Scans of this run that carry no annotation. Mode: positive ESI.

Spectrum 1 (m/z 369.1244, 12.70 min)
274.084 | 7;
273.077 | 41;
256.069 | 3;
255.065 | 49;
228.075 | 6;
227.070 | 100;
226.069 | 3;
200.074 | 7;
199.075 | 35;
187.115 | 6;
154.020 | 3;
153.017 | 39;
150.023 | 3;
149.021 | 14;
147.080 | 2;
121.066 | 3;
103.059 | 2;
99.045 | 23;
97.062 | 2;
93.067 | 2;
91.053 | 3;
69.070 | 17

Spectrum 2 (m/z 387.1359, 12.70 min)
275.085 | 4;
274.080 | 22;
273.076 | 100;
256.073 | 5;
255.065 | 37;
228.079 | 12;
227.070 | 89;
199.075 | 13;
184.097 | 3;
153.019 | 38;
149.020 | 5;
99.046 | 4;
97.064 | 18;
91.052 | 3;
70.072 | 6;
69.069 | 82

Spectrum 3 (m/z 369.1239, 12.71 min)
287.191 | 2;
274.080 | 7;
273.073 | 35;
272.850 | 2;
269.072 | 2;
256.068 | 5;
255.065 | 45;
231.160 | 2;
228.074 | 8;
227.069 | 100;
209.063 | 2;
200.083 | 3;
199.075 | 37;
195.033 | 2;
175.101 | 3;
166.133 | 2;
165.098 | 2;
154.018 | 2;
153.017 | 41;
149.024 | 13;
121.063 | 2;
119.079 | 2;
100.044 | 2;
99.043 | 24;
97.067 | 8;
91.055 | 3;
70.071 | 4;
69.070 | 27

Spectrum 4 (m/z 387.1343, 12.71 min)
275.079 | 3;
274.077 | 15;
273.076 | 100;
256.108 | 2;
256.065 | 6;
255.064 | 38;
228.076 | 8;
227.072 | 72;
200.087 | 5;
199.113 | 3;
199.075 | 15;
185.058 | 3;
154.023 | 5;
153.019 | 35;
149.027 | 4;
99.046 | 3;
97.067 | 11;
91.053 | 4;
70.074 | 4;
69.069 | 89

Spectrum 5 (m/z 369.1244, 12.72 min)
274.080 | 5;
273.076 | 44;
256.072 | 7;
255.067 | 40;
237.167 | 3;
229.088 | 2;
228.075 | 11;
227.070 | 100;
200.075 | 3;
199.074 | 33;
187.108 | 3;
177.031 | 3;
173.131 | 2;
163.140 | 3;
159.143 | 3;
154.105 | 3;
153.019 | 39;
152.091 | 2;
149.023 | 19;
125.098 | 3;
119.054 | 3;
99.046 | 13;
97.064 | 7;
91.053 | 3;
81.068 | 2;
70.070 | 5;
69.070 | 37

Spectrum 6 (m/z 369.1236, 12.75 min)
349.088 | 4;
274.076 | 10;
273.075 | 43;
256.104 | 4;
256.062 | 6;
255.064 | 48;
228.072 | 13;
227.069 | 100;
199.074 | 49;
195.112 | 4;
187.130 | 5;
165.037 | 4;
154.022 | 5;
153.019 | 36;
149.024 | 17;
119.086 | 4;
99.046 | 17;
97.061 | 9;
91.055 | 5;
70.071 | 6;
69.069 | 49

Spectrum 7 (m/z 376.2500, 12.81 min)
358.241 | 20;
302.240 | 29;
302.185 | 93;
293.193 | 52;
292.199 | 100;
275.191 | 18;
219.162 | 17;
218.133 | 15;
210.108 | 26;
209.128 | 43;
83.083 | 15

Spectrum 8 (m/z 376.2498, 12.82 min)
358.255 | 12;
303.186 | 35;
302.185 | 100;
294.193 | 18;
293.189 | 64;
292.197 | 72;
275.173 | 10;
275.133 | 6;
219.112 | 11;
209.130 | 36;
208.139 | 7;
183.081 | 8;
147.101 | 6;
127.057 | 6

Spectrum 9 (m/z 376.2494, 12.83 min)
359.259 | 5;
358.257 | 10;
304.176 | 4;
303.192 | 20;
302.183 | 100;
294.223 | 9;
294.180 | 12;
293.185 | 69;
292.203 | 92;
275.169 | 8;
219.140 | 7;
218.132 | 9;
210.123 | 10;
209.189 | 9;
209.127 | 58;
208.145 | 7;
191.117 | 6;
126.056 | 4

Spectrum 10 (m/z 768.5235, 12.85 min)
394.452 | 3;
394.293 | 21;
393.420 | 4;
393.288 | 100;
378.267 | 3;
377.263 | 30;
376.257 | 98;
329.138 | 3;
271.175 | 3

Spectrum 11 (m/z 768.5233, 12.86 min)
395.290 | 7;
394.282 | 18;
393.286 | 61;
378.247 | 2;
377.261 | 17;
376.259 | 100

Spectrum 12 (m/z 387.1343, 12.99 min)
276.164 | 7;
274.080 | 6;
273.075 | 52;
256.069 | 9;
255.066 | 36;
228.077 | 10;
227.070 | 100;
199.077 | 11;
153.018 | 58;
149.019 | 12;
97.063 | 24;
73.066 | 11;
69.067 | 39;
69.036 | 7

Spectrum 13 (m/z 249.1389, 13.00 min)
161.141 | 6;
147.080 | 27;
129.072 | 7;
121.101 | 9;
119.087 | 15;
109.095 | 5;
107.045 | 6;
105.070 | 5;
96.018 | 4;
95.012 | 100;
83.049 | 21;
81.074 | 5;
79.049 | 4

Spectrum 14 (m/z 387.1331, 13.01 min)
274.079 | 5;
273.075 | 61;
257.056 | 5;
256.075 | 8;
255.063 | 31;
228.071 | 13;
227.071 | 100;
200.079 | 6;
199.077 | 32;
154.025 | 7;
153.019 | 52;
149.026 | 16;
131.108 | 5;
119.082 | 5;
97.065 | 19;
73.070 | 5;
71.051 | 6;
69.069 | 31

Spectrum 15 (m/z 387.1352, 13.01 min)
307.147 | 3;
274.084 | 6;
273.077 | 45;
257.073 | 4;
256.128 | 3;
256.068 | 13;
255.065 | 52;
229.084 | 3;
228.076 | 21;
227.070 | 100;
199.076 | 28;
154.024 | 8;
153.019 | 54;
149.026 | 14;
125.126 | 4;
97.065 | 15;
73.064 | 10;
69.068 | 46

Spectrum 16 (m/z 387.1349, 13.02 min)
322.747 | 3;
274.078 | 15;
273.195 | 4;
273.075 | 45;
256.068 | 9;
255.064 | 52;
228.073 | 20;
227.070 | 100;
200.075 | 5;
199.078 | 28;
154.023 | 9;
153.019 | 58;
149.022 | 14;
119.073 | 3;
115.074 | 5;
113.056 | 4;
99.042 | 3;
97.063 | 14;
73.065 | 10;
71.047 | 3;
70.073 | 4;
69.070 | 50

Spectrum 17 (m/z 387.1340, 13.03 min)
299.047 | 3;
278.120 | 3;
274.078 | 8;
273.078 | 50;
256.067 | 12;
255.066 | 46;
229.072 | 3;
228.157 | 3;
228.072 | 18;
227.069 | 100;
200.077 | 3;
199.077 | 20;
154.023 | 7;
153.094 | 2;
153.018 | 62;
150.026 | 2;
149.066 | 3;
149.023 | 21;
133.116 | 3;
127.037 | 2;
115.072 | 3;
97.062 | 16;
92.056 | 3;
91.054 | 6;
73.063 | 12;
71.048 | 13;
69.069 | 31

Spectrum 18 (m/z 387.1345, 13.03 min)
274.080 | 14;
273.074 | 46;
256.067 | 12;
255.065 | 42;
228.073 | 18;
227.071 | 100;
200.078 | 5;
199.076 | 26;
154.037 | 3;
153.018 | 46;
151.048 | 2;
149.023 | 10;
121.097 | 3;
114.977 | 2;
97.065 | 13;
74.066 | 2;
73.063 | 4;
71.049 | 12;
69.069 | 29;
69.048 | 2

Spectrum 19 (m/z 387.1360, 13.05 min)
335.997 | 3;
274.087 | 9;
273.073 | 50;
256.074 | 15;
255.064 | 61;
229.077 | 5;
228.074 | 16;
227.070 | 100;
209.081 | 3;
200.080 | 6;
199.075 | 30;
154.077 | 2;
154.019 | 6;
153.018 | 58;
149.022 | 15;
115.083 | 6;
105.036 | 3;
97.062 | 16;
91.078 | 4;
73.065 | 8;
71.050 | 12;
70.073 | 3;
69.069 | 31

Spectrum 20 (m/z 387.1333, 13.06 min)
274.075 | 8;
273.161 | 2;
273.075 | 44;
256.071 | 8;
255.065 | 47;
228.072 | 10;
227.067 | 100;
200.081 | 5;
199.179 | 2;
199.075 | 18;
157.067 | 3;
154.021 | 2;
153.019 | 44;
149.021 | 16;
113.057 | 4;
97.064 | 13;
91.050 | 6;
73.062 | 9;
71.047 | 12;
70.074 | 2;
69.070 | 26

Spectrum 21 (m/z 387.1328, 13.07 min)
275.096 | 3;
274.071 | 8;
273.076 | 46;
256.069 | 13;
255.066 | 52;
229.089 | 4;
228.077 | 13;
227.071 | 100;
200.080 | 6;
199.076 | 28;
195.022 | 4;
153.018 | 59;
149.024 | 17;
147.095 | 3;
113.058 | 5;
97.065 | 28;
91.054 | 5;
86.073 | 3;
74.064 | 3;
73.063 | 12;
71.051 | 14;
69.069 | 46

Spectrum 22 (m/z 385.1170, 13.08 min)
362.748 | 4;
350.161 | 4;
273.073 | 53;
255.067 | 72;
228.117 | 4;
228.073 | 9;
227.070 | 100;
200.078 | 4;
199.078 | 29;
153.017 | 61;
149.026 | 18;
147.041 | 5;
113.060 | 9;
97.064 | 50;
91.055 | 7;
73.061 | 4;
71.049 | 38;
69.070 | 28

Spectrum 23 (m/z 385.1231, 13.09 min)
274.077 | 15;
273.074 | 46;
256.071 | 10;
255.064 | 66;
228.074 | 15;
227.071 | 100;
199.076 | 30;
154.021 | 6;
153.018 | 53;
149.021 | 18;
98.066 | 7;
97.067 | 66;
73.064 | 11;
72.059 | 6;
71.049 | 47;
69.069 | 36

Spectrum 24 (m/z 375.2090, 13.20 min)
375.210 | 20;
315.195 | 45;
303.184 | 22;
302.182 | 21;
297.233 | 16;
297.181 | 15;
293.185 | 20;
292.201 | 43;
271.164 | 17;
269.193 | 21;
233.143 | 26;
230.150 | 16;
209.129 | 22;
202.128 | 17;
201.127 | 66;
193.170 | 17;
191.144 | 20;
186.125 | 19;
176.177 | 17;
175.152 | 16;
173.188 | 20;
149.044 | 15;
133.133 | 16;
133.107 | 19;
123.111 | 16;
107.088 | 23;
95.050 | 100;
83.050 | 47

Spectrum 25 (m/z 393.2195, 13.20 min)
377.254 | 34;
376.257 | 100;
302.201 | 5;
298.192 | 6;
297.167 | 15;
255.150 | 8;
247.130 | 5;
233.152 | 6;
231.168 | 8;
226.069 | 6;
220.170 | 7;
220.139 | 7;
219.139 | 27;
203.155 | 7;
202.127 | 5;
201.130 | 18;
192.147 | 7;
191.141 | 29;
176.152 | 5;
175.155 | 7;
135.132 | 5;
133.101 | 8;
131.077 | 4;
121.103 | 5;
119.084 | 6;
95.091 | 5;
95.049 | 18;
85.035 | 5

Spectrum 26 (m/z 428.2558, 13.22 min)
376.233 | 11;
375.217 | 53;
333.206 | 22;
315.192 | 29;
298.180 | 18;
297.172 | 57;
269.185 | 14;
255.154 | 28;
251.168 | 10;
247.128 | 12;
237.151 | 33;
232.132 | 10;
231.133 | 12;
219.135 | 56;
202.128 | 13;
201.128 | 100;
191.144 | 49;
175.145 | 28;
133.101 | 13;
121.100 | 9;
119.084 | 19;
113.096 | 45;
109.104 | 10;
96.053 | 11;
95.085 | 11;
95.051 | 45;
83.046 | 15;
67.063 | 10

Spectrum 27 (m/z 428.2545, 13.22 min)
376.217 | 22;
375.219 | 38;
357.200 | 15;
333.206 | 21;
315.195 | 45;
298.182 | 14;
297.173 | 74;
287.194 | 11;
269.183 | 25;
255.166 | 12;
251.165 | 14;
237.150 | 46;
231.143 | 18;
219.140 | 32;
203.139 | 11;
202.135 | 27;
201.126 | 100;
191.142 | 70;
177.126 | 15;
175.145 | 31;
173.132 | 14;
133.101 | 17;
123.116 | 12;
119.088 | 19;
113.095 | 41;
95.088 | 15;
95.049 | 54;
67.072 | 11

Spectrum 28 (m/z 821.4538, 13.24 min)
411.241 | 5;
394.227 | 13;
393.332 | 4;
393.227 | 48;
380.358 | 4;
377.225 | 7;
376.222 | 25;
375.215 | 100;
358.198 | 7;
357.206 | 18;
334.211 | 6;
333.208 | 21;
324.178 | 4;
323.184 | 7;
316.190 | 8;
315.196 | 31;
310.170 | 5;
309.170 | 25;
298.178 | 10;
297.176 | 53;
288.259 | 4;
255.191 | 6;
237.149 | 4;
205.165 | 5;
203.143 | 5;
201.124 | 6;
175.144 | 6;
113.097 | 24

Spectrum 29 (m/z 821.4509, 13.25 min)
411.238 | 8;
394.229 | 16;
393.221 | 54;
377.229 | 9;
376.223 | 30;
375.213 | 100;
357.204 | 22;
334.206 | 10;
333.212 | 25;
323.184 | 7;
316.202 | 6;
315.193 | 35;
310.169 | 9;
309.169 | 31;
298.174 | 16;
297.168 | 79;
281.164 | 8;
279.156 | 7;
255.161 | 9;
245.154 | 7;
237.149 | 12;
231.138 | 7;
205.160 | 9;
203.142 | 7;
201.126 | 10;
175.162 | 7;
119.082 | 7;
113.095 | 29

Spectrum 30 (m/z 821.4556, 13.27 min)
455.116 | 6;
395.232 | 8;
394.230 | 13;
393.353 | 7;
393.229 | 52;
377.217 | 9;
376.217 | 25;
375.215 | 100;
357.201 | 30;
334.217 | 7;
333.199 | 19;
323.185 | 9;
316.226 | 6;
316.183 | 11;
315.190 | 26;
309.164 | 11;
298.224 | 10;
298.181 | 13;
297.174 | 60;
255.158 | 8;
247.131 | 6;
237.144 | 8;
219.130 | 7;
202.124 | 7;
201.130 | 10;
175.152 | 5;
114.097 | 6;
113.097 | 17

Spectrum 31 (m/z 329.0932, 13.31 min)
274.080 | 5;
273.075 | 40;
256.068 | 3;
255.063 | 43;
228.072 | 22;
227.226 | 3;
227.068 | 100;
200.081 | 5;
199.076 | 48;
173.153 | 4;
155.021 | 4;
154.018 | 9;
153.071 | 8;
153.018 | 64;
149.021 | 30;
135.114 | 4;
91.053 | 9;
83.085 | 4

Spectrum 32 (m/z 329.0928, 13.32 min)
274.073 | 6;
273.075 | 20;
256.068 | 8;
255.065 | 32;
228.073 | 16;
227.069 | 100;
226.067 | 1;
209.074 | 2;
200.079 | 8;
199.075 | 46;
181.046 | 2;
157.063 | 2;
154.020 | 6;
153.017 | 60;
149.071 | 2;
149.022 | 29;
121.100 | 2;
103.053 | 2;
91.053 | 3;
57.038 | 2

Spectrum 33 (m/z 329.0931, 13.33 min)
284.105 | 1;
274.079 | 4;
273.077 | 29;
256.067 | 6;
255.064 | 33;
229.079 | 3;
228.075 | 18;
227.071 | 100;
209.061 | 3;
201.079 | 1;
200.078 | 7;
199.075 | 56;
187.079 | 1;
181.066 | 1;
155.032 | 1;
154.021 | 9;
153.017 | 59;
150.027 | 3;
149.022 | 23;
127.036 | 1;
103.056 | 1;
91.056 | 5

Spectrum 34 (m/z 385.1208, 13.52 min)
310.128 | 4;
274.080 | 7;
273.074 | 38;
257.063 | 4;
256.065 | 10;
255.064 | 54;
228.071 | 21;
227.069 | 100;
199.077 | 32;
153.018 | 43;
149.022 | 14;
113.059 | 37;
91.055 | 3;
71.048 | 5

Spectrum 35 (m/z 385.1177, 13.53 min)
333.870 | 2;
274.084 | 7;
273.078 | 24;
256.066 | 8;
255.066 | 41;
229.074 | 2;
228.073 | 15;
227.069 | 100;
209.064 | 2;
200.081 | 3;
199.074 | 24;
195.057 | 2;
179.003 | 2;
154.018 | 5;
153.019 | 29;
149.021 | 18;
137.060 | 1;
114.064 | 4;
113.139 | 1;
113.060 | 27;
71.049 | 5

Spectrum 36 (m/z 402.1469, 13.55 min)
274.079 | 16;
273.076 | 100;
256.065 | 8;
255.061 | 55;
228.071 | 8;
227.068 | 78;
200.092 | 6;
199.156 | 4;
199.102 | 5;
199.065 | 8;
174.998 | 4;
153.017 | 23;
129.048 | 4;
114.059 | 5;
113.059 | 37;
59.051 | 4

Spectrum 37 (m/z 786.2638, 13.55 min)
698.403 | 2;
533.060 | 3;
513.181 | 2;
454.266 | 3;
402.162 | 9;
395.115 | 2;
387.139 | 4;
386.134 | 25;
385.126 | 100;
335.289 | 3;
274.164 | 2;
274.085 | 4;
273.079 | 26;
269.081 | 2;
255.058 | 4;
113.059 | 2

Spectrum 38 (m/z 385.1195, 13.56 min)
274.081 | 7;
273.075 | 38;
256.068 | 6;
255.065 | 43;
229.078 | 2;
228.074 | 17;
227.160 | 1;
227.070 | 100;
200.079 | 6;
199.074 | 35;
154.017 | 2;
153.019 | 36;
149.024 | 14;
114.061 | 2;
113.059 | 36;
91.053 | 2;
71.048 | 6

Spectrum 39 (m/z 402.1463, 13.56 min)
300.238 | 5;
274.079 | 26;
273.076 | 97;
256.075 | 14;
255.065 | 77;
229.073 | 5;
228.075 | 17;
227.071 | 100;
199.074 | 22;
154.017 | 6;
153.018 | 42;
149.031 | 8;
113.059 | 66;
91.056 | 6;
71.048 | 6

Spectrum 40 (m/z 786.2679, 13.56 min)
698.071 | 1;
415.348 | 1;
403.160 | 2;
402.155 | 4;
387.146 | 2;
386.130 | 22;
385.128 | 100;
274.079 | 5;
273.189 | 1;
273.074 | 25;
255.062 | 4;
227.076 | 2;
113.055 | 1

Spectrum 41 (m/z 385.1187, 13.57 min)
274.079 | 6;
273.075 | 41;
256.069 | 8;
255.065 | 42;
229.074 | 2;
228.074 | 15;
227.070 | 100;
200.080 | 5;
199.076 | 31;
154.019 | 5;
153.018 | 45;
150.029 | 1;
149.023 | 14;
127.037 | 1;
114.062 | 1;
113.059 | 35;
91.053 | 2;
85.066 | 2;
71.047 | 4

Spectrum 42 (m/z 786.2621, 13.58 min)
402.157 | 4;
387.135 | 3;
386.244 | 1;
386.131 | 23;
385.127 | 100;
274.080 | 3;
273.076 | 28;
255.071 | 2;
113.062 | 2

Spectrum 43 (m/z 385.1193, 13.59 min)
274.079 | 9;
273.075 | 36;
256.069 | 6;
255.066 | 45;
229.075 | 1;
228.073 | 17;
227.070 | 100;
200.080 | 5;
199.075 | 28;
154.020 | 4;
153.019 | 37;
149.024 | 13;
114.063 | 2;
113.060 | 32;
91.053 | 2;
85.063 | 1;
71.048 | 4;
67.054 | 1

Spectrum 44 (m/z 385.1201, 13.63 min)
274.079 | 6;
273.076 | 36;
256.067 | 8;
255.065 | 41;
229.073 | 1;
228.075 | 15;
227.070 | 100;
209.061 | 1;
200.077 | 5;
199.075 | 28;
154.020 | 4;
153.018 | 36;
149.024 | 13;
114.063 | 3;
113.059 | 31;
91.056 | 2;
71.048 | 5

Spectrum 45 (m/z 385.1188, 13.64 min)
275.078 | 1;
274.082 | 7;
273.075 | 41;
256.069 | 7;
255.065 | 47;
229.076 | 1;
228.074 | 18;
227.070 | 100;
200.076 | 5;
199.075 | 31;
154.025 | 2;
153.019 | 41;
149.023 | 17;
114.063 | 2;
113.059 | 34;
95.049 | 1;
91.053 | 4;
71.047 | 6;
67.057 | 1

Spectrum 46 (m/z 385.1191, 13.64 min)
299.054 | 1;
274.074 | 5;
273.075 | 40;
256.070 | 7;
255.065 | 44;
229.073 | 2;
228.075 | 15;
227.070 | 100;
200.080 | 4;
199.075 | 28;
195.029 | 1;
154.020 | 3;
153.018 | 42;
150.025 | 1;
149.024 | 15;
114.065 | 2;
113.060 | 38;
91.055 | 2;
85.065 | 1;
71.049 | 4

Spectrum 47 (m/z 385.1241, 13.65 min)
274.080 | 7;
273.075 | 34;
256.069 | 7;
255.065 | 48;
243.063 | 2;
229.078 | 3;
228.073 | 14;
227.180 | 1;
227.070 | 100;
200.079 | 4;
199.075 | 32;
155.022 | 1;
154.021 | 3;
153.018 | 42;
150.024 | 2;
149.024 | 13;
114.062 | 3;
113.059 | 32;
99.078 | 1;
95.049 | 1;
91.054 | 3;
85.062 | 2;
71.049 | 4

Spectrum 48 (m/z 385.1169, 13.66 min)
299.053 | 1;
289.065 | 1;
274.076 | 8;
273.076 | 38;
271.057 | 2;
256.069 | 6;
255.065 | 45;
243.060 | 3;
229.078 | 1;
228.074 | 17;
227.070 | 100;
200.077 | 4;
199.075 | 31;
195.027 | 1;
154.022 | 4;
153.018 | 41;
150.030 | 1;
149.024 | 15;
114.062 | 3;
113.059 | 38;
99.079 | 2;
91.055 | 2;
85.065 | 1;
81.069 | 2;
71.086 | 1;
71.049 | 5;
67.054 | 1

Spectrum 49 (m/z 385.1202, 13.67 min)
299.049 | 1;
274.077 | 7;
273.076 | 36;
271.057 | 2;
256.068 | 7;
255.065 | 47;
243.063 | 2;
229.081 | 2;
228.076 | 15;
227.071 | 100;
200.079 | 5;
199.075 | 32;
195.028 | 1;
154.021 | 3;
153.019 | 40;
149.024 | 13;
114.064 | 3;
113.060 | 32;
99.081 | 1;
91.058 | 1;
81.072 | 2;
71.086 | 1;
71.050 | 6

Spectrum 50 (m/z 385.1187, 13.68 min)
274.079 | 7;
273.076 | 36;
271.060 | 2;
256.069 | 7;
255.065 | 42;
243.066 | 2;
229.076 | 1;
228.074 | 16;
227.070 | 100;
200.079 | 4;
199.076 | 30;
195.028 | 1;
154.019 | 3;
153.018 | 39;
149.023 | 14;
114.062 | 2;
113.060 | 35;
91.054 | 2;
81.069 | 1;
71.086 | 1;
71.049 | 6

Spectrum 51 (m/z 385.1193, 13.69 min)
275.082 | 1;
274.081 | 6;
273.076 | 36;
257.073 | 1;
256.067 | 7;
255.066 | 40;
229.073 | 2;
228.074 | 15;
227.070 | 100;
200.078 | 4;
199.075 | 32;
154.020 | 3;
153.018 | 40;
150.027 | 1;
149.024 | 15;
114.062 | 2;
113.060 | 32;
99.082 | 1;
91.055 | 2;
81.070 | 1;
71.049 | 6

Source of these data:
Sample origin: Eremophila annosocaulis
MS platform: micrOTOF-Q II
Preparation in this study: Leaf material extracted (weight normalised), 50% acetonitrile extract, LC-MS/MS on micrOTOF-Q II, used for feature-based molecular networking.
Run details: setting: eremean; material: leaf extract; phylogenetic clade: h12
Project: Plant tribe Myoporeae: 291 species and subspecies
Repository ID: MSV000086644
